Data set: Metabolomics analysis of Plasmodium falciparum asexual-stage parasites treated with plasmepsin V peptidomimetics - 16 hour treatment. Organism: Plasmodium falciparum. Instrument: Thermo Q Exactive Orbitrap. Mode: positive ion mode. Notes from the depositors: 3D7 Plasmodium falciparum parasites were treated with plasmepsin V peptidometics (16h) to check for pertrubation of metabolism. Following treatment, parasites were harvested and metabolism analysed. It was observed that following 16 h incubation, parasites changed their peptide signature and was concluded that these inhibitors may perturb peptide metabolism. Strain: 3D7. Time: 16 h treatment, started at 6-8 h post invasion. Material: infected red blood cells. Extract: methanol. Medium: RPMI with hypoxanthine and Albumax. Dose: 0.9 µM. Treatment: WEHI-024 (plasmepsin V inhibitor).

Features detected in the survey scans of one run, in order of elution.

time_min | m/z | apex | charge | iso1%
1.99 | 749.799 | 3.2e4 | - | -
2.01 | 633.347 | 4.2e4 | - | -
2.01 | 1053.256 | 3.8e4 | - | -
2.02 | 495.882 | 5.6e4 | - | -
2.02 | 801.811 | 4.0e4 | - | -
2.02 | 185.042 | 4.0e4 | - | -
2.02 | 128.963 | 3.2e4 | - | -
2.04 | 843.802 | 4.2e4 | - | -
2.04 | 340.178 | 3.4e4 | - | -
2.04 | 132.965 | 3.3e4 | - | -
2.04 | 129.102 | 3.1e4 | - | -
2.07 | 539.847 | 4.1e4 | - | -
2.07 | 444.873 | 3.2e4 | - | -
2.09 | 1273.699 | 3.9e4 | - | -
2.12 | 466.843 | 4.6e4 | - | -
2.14 | 177.054 | 3.3e4 | - | -
2.15 | 185.042 | 3.9e4 | - | -
2.15 | 815.697 | 3.1e4 | - | -
2.15 | 294.206 | 3.1e4 | - | -
2.17 | 340.302 | 6.4e4 | - | -
2.17 | 1200.710 | 3.5e4 | - | -
2.17 | 665.820 | 3.4e4 | - | -
2.18 | 1095.247 | 3.6e4 | - | -
2.22 | 928.756 | 4.5e4 | - | -
2.23 | 128.943 | 3.9e4 | - | -
2.27 | 124.087 | 3.5e4 | - | -
2.27 | 854.293 | 3.3e4 | - | -
2.28 | 169.086 | 3.2e4 | - | -
2.28 | 128.963 | 3.1e4 | - | -
2.30 | 340.315 | 3.8e4 | - | -
2.31 | 1262.709 | 4.9e4 | - | -
2.31 | 706.338 | 4.1e4 | - | -
2.31 | 927.782 | 4.0e4 | - | -
2.31 | 1106.237 | 3.6e4 | - | -
2.31 | 1179.230 | 3.1e4 | - | -
2.33 | 833.782 | 3.2e4 | - | -
2.35 | 235.921 | 4.4e4 | - | -
2.36 | 227.152 | 5.0e4 | - | -
2.36 | 1011.765 | 3.4e4 | - | -
2.39 | 791.791 | 3.6e4 | - | -
